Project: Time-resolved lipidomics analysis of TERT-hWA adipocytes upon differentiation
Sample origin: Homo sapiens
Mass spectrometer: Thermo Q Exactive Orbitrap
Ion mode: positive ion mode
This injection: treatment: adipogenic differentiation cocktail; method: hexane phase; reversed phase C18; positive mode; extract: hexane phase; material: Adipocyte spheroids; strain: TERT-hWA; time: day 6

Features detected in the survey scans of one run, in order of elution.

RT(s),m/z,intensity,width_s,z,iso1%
835,468.816,5.9e4,496,-,-
835,384.348,3.6e4,34,-,-
835,420.969,3.0e4,21,-,-
837,675.497,1.5e5,13,-,-
837,682.600,1.5e5,13,-,-
837,787.586,1.1e5,21,1,54
837,857.686,4.1e4,11,-,-
837,699.797,3.6e4,24,-,-
840,831.667,5.3e4,13,-,-
840,266.197,4.4e4,203,-,-
843,628.553,7.2e4,11,-,-
843,349.060,5.3e4,194,-,-
845,745.597,1.5e5,21,1,44
845,792.558,6.3e4,11,-,-
848,740.642,1.4e5,24,1,49
848,783.532,1.0e5,13,-,-
848,1012.704,5.4e4,11,-,-
851,464.374,2.0e5,687,-,-
851,687.442,5.0e4,22,-,-
851,507.860,4.5e4,86,-,-
851,280.212,3.8e4,83,-,-
851,319.284,3.7e4,27,-,-
851,258.207,3.7e4,40,-,-
851,253.216,3.7e4,85,-,-
851,488.956,3.3e4,40,-,-
853,772.557,1.3e5,11,-,-
853,860.734,7.3e4,75,-,-
853,560.423,6.0e4,54,-,-
853,399.179,5.2e4,219,-,-
853,672.778,4.9e4,318,-,-
853,393.288,4.9e4,46,-,-
853,667.689,4.9e4,19,-,-
853,300.217,4.8e4,363,-,-
853,263.082,4.8e4,75,-,-
853,497.259,4.4e4,19,-,-
853,338.269,4.4e4,40,-,-
853,422.291,4.3e4,83,-,-
853,378.358,4.2e4,115,-,-
853,328.321,4.2e4,86,-,-
853,280.176,4.1e4,32,-,-
853,261.131,4.1e4,50,-,-
853,304.300,4.0e4,78,-,-
853,787.842,3.9e4,104,-,-
853,330.301,3.8e4,51,-,-
853,324.237,3.6e4,59,-,-
853,400.234,3.6e4,24,-,-
856,647.386,1.4e5,14,-,-
856,514.877,5.0e4,91,-,-
856,766.581,4.4e4,46,-,-
856,402.359,4.3e4,69,-,-
856,312.253,4.1e4,99,-,-
856,562.818,4.0e4,48,-,-
856,476.906,4.0e4,67,-,-
856,289.142,3.8e4,67,-,-
856,257.100,3.6e4,30,-,-
856,274.165,3.6e4,32,-,-
856,470.246,3.5e4,40,-,-
856,563.371,3.5e4,30,-,-
856,389.346,3.4e4,27,-,-
859,351.100,2.0e5,302,-,-
859,544.474,2.0e5,14,1,46
859,572.505,9.6e4,11,-,-
859,332.280,9.2e4,1178,-,-
859,271.033,8.9e4,222,-,-
859,565.404,8.6e4,11,-,-
859,332.840,4.2e4,150,-,-
859,303.290,4.2e4,83,-,-
859,371.885,3.8e4,51,-,-
862,317.115,1.9e5,302,1,23
862,964.786,4.2e4,72,-,-
862,258.170,4.2e4,113,-,-
862,421.889,4.0e4,85,-,-
864,597.465,1.0e5,11,-,-
864,751.564,6.0e4,126,-,-
867,896.620,2.4e5,13,1,70
867,851.561,1.8e5,13,1,51
867,889.518,1.3e5,13,-,-
867,529.463,1.1e5,22,1,52
867,784.645,9.9e4,11,-,-
870,736.544,5.9e4,145,-,-
870,974.813,4.3e4,221,-,-
870,384.348,3.9e4,37,-,-
870,429.844,3.7e4,40,-,-
873,448.351,4.0e4,121,-,-
875,792.593,1.6e5,11,1,57
875,798.628,6.9e4,13,-,-
875,705.487,5.9e4,11,-,-
875,381.341,3.4e4,29,-,-
878,825.660,5.6e4,13,-,-
878,820.704,5.0e4,16,-,-
878,317.305,4.1e4,99,-,-
878,329.158,3.2e4,24,-,-
880,702.537,3.8e4,27,-,-
880,567.893,3.6e4,21,-,-
880,555.467,3.5e4,13,-,-
883,794.688,4.8e4,16,-,-
883,285.243,3.8e4,40,-,-
886,799.644,6.2e4,13,-,-
886,815.676,5.3e4,13,-,-
886,328.321,3.6e4,51,-,-
